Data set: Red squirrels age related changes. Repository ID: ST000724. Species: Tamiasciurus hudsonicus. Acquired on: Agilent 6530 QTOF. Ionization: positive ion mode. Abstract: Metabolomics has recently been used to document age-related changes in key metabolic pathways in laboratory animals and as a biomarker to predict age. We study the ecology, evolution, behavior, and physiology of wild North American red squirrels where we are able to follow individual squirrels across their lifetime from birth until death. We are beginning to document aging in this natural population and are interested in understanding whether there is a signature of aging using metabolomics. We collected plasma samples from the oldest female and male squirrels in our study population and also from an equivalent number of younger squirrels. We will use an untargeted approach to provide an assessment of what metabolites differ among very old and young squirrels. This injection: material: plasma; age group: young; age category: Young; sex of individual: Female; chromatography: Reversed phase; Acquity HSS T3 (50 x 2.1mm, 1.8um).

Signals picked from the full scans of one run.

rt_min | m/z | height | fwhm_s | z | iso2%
23.23 | 597.442 | 3.8e3 | 5 | - | -
23.23 | 615.454 | 3.4e3 | 5 | 1 | -
23.23 | 834.581 | 3.0e3 | 4 | 1 | -
23.23 | 465.362 | 2.8e3 | 10 | - | -
23.24 | 812.547 | 1.8e4 | 4 | 1 | -
23.24 | 382.227 | 1.7e4 | 5 | 1 | 42
23.24 | 546.355 | 1.5e4 | 3 | - | -
23.24 | 607.497 | 1.5e4 | 3 | 1 | -
23.24 | 421.253 | 8.8e3 | 5 | 1 | -
23.24 | 790.559 | 6.8e3 | 4 | 1 | -
23.24 | 444.255 | 6.7e3 | 4 | - | -
23.24 | 518.326 | 6.3e3 | 3 | - | -
23.24 | 467.206 | 6.2e3 | 3 | 1 | -
23.24 | 366.230 | 5.7e3 | 3 | - | -
23.24 | 496.341 | 5.5e3 | 19 | - | -
23.24 | 427.260 | 5.4e3 | 3 | - | -
23.24 | 453.255 | 5.3e3 | 4 | 1 | -
23.24 | 439.281 | 5.2e3 | 3 | - | -
23.24 | 840.574 | 5.1e3 | 4 | 1 | 44
23.24 | 542.328 | 4.8e3 | 3 | - | -
23.24 | 876.717 | 4.6e3 | 9 | - | -
23.24 | 836.551 | 4.4e3 | 4 | 1 | 51
23.24 | 818.559 | 4.3e3 | 3 | - | -
23.24 | 856.570 | 4.3e3 | 3 | - | -
23.24 | 923.711 | 4.2e3 | 9 | 1 | -
23.24 | 881.754 | 4.0e3 | 10 | 1 | 48
23.24 | 808.583 | 2.9e3 | 4 | - | -
23.24 | 820.561 | 2.8e3 | 3 | - | -
23.25 | 182.630 | 7.0e3 | 4 | - | -
23.25 | 585.384 | 5.5e3 | 3 | - | -
23.25 | 369.232 | 5.5e3 | 2 | 1 | -
23.25 | 329.244 | 5.1e3 | 3 | - | -
23.25 | 544.338 | 5.0e3 | 4 | - | -
23.25 | 434.212 | 4.8e3 | 2 | - | -
23.25 | 687.544 | 4.4e3 | 4 | - | -
23.25 | 876.710 | 4.2e3 | 4 | - | -
23.25 | 451.343 | 3.8e3 | 4 | - | -
23.25 | 606.453 | 2.9e3 | 3 | - | -
23.25 | 390.333 | 2.8e3 | 2 | - | -
23.26 | 796.546 | 1.6e4 | 3 | 1 | -
23.26 | 413.260 | 4.7e3 | 3 | - | -
23.26 | 774.565 | 1.2e4 | 3 | 1 | 17
23.27 | 569.386 | 3.6e3 | 4 | - | -
23.28 | 345.280 | 1.2e4 | 3 | - | -
23.28 | 884.564 | 3.1e3 | 3 | 1 | -
23.30 | 675.677 | 1.0e4 | 3 | 1 | -
23.30 | 433.274 | 8.4e3 | 3 | - | -
23.30 | 188.648 | 3.4e3 | 3 | - | -
23.30 | 383.398 | 3.4e3 | 3 | - | -
23.31 | 560.373 | 3.1e3 | 4 | - | -
23.31 | 705.549 | 3.0e3 | 4 | 1 | -
23.31 | 349.242 | 1.6e4 | 3 | - | -
23.31 | 309.694 | 1.2e4 | 4 | 2 | -
23.31 | 392.240 | 9.8e3 | 4 | - | -
23.31 | 355.260 | 5.7e3 | 4 | 1 | -
23.31 | 464.839 | 5.3e3 | 3 | 2 | -
23.31 | 687.555 | 5.0e3 | 5 | 1 | -
23.31 | 647.512 | 4.5e3 | 5 | 1 | -
23.31 | 838.559 | 4.3e3 | 4 | 1 | -
23.31 | 409.325 | 4.1e3 | 4 | - | -
23.31 | 669.500 | 4.1e3 | 3 | - | -
23.31 | 318.680 | 3.3e3 | 3 | - | -
23.31 | 406.237 | 3.2e3 | 4 | - | -
23.31 | 820.553 | 3.1e3 | 6 | 1 | -
23.31 | 675.366 | 3.0e3 | 4 | - | -
23.31 | 390.270 | 2.9e3 | 3 | - | -
23.31 | 311.294 | 2.8e3 | 3 | - | -
23.32 | 401.341 | 6.2e3 | 5 | - | -
23.32 | 822.563 | 5.2e3 | 3 | 1 | -
23.32 | 840.572 | 4.5e3 | 4 | - | -
23.32 | 614.373 | 3.7e3 | 3 | - | -
23.32 | 167.007 | 3.1e3 | 8 | - | -
23.32 | 660.378 | 3.0e3 | 4 | - | -
23.33 | 401.343 | 7.7e3 | 5 | - | -
23.33 | 423.321 | 6.4e3 | 5 | - | -
23.33 | 553.408 | 4.3e3 | 3 | - | -
23.33 | 167.009 | 3.3e3 | 8 | - | -
23.33 | 818.586 | 3.1e3 | 5 | - | -
23.33 | 147.953 | 3.1e3 | 7 | - | -
23.33 | 133.930 | 3.1e3 | 8 | - | -
23.34 | 145.954 | 1.7e4 | 9 | - | -
23.35 | 192.117 | 1.2e4 | 3 | 2 | -
23.35 | 142.990 | 5.1e3 | 9 | - | -
23.35 | 313.254 | 3.7e3 | 2 | - | -
23.35 | 403.355 | 3.2e3 | 4 | - | -
23.35 | 319.257 | 3.2e3 | 7 | - | -
23.36 | 628.430 | 5.8e3 | 3 | 1 | -
23.36 | 322.700 | 3.3e3 | 4 | - | -
23.36 | 340.252 | 8.0e3 | 2 | - | -
23.36 | 289.252 | 5.5e3 | 4 | - | -
23.36 | 686.446 | 4.1e3 | 4 | 2 | -
23.36 | 708.465 | 3.0e3 | 3 | 2 | -
23.37 | 664.435 | 5.6e3 | 3 | 2 | -
23.38 | 315.244 | 9.8e3 | 4 | 2 | -
23.38 | 642.422 | 6.7e3 | 3 | 2 | -
23.38 | 522.356 | 4.3e3 | 14 | 1 | -
23.39 | 620.412 | 7.7e3 | 3 | 2 | -
23.39 | 603.293 | 3.5e3 | 4 | 1 | -
23.39 | 617.931 | 3.4e3 | 3 | 2 | -
23.40 | 155.110 | 1.6e4 | 3 | 2 | -
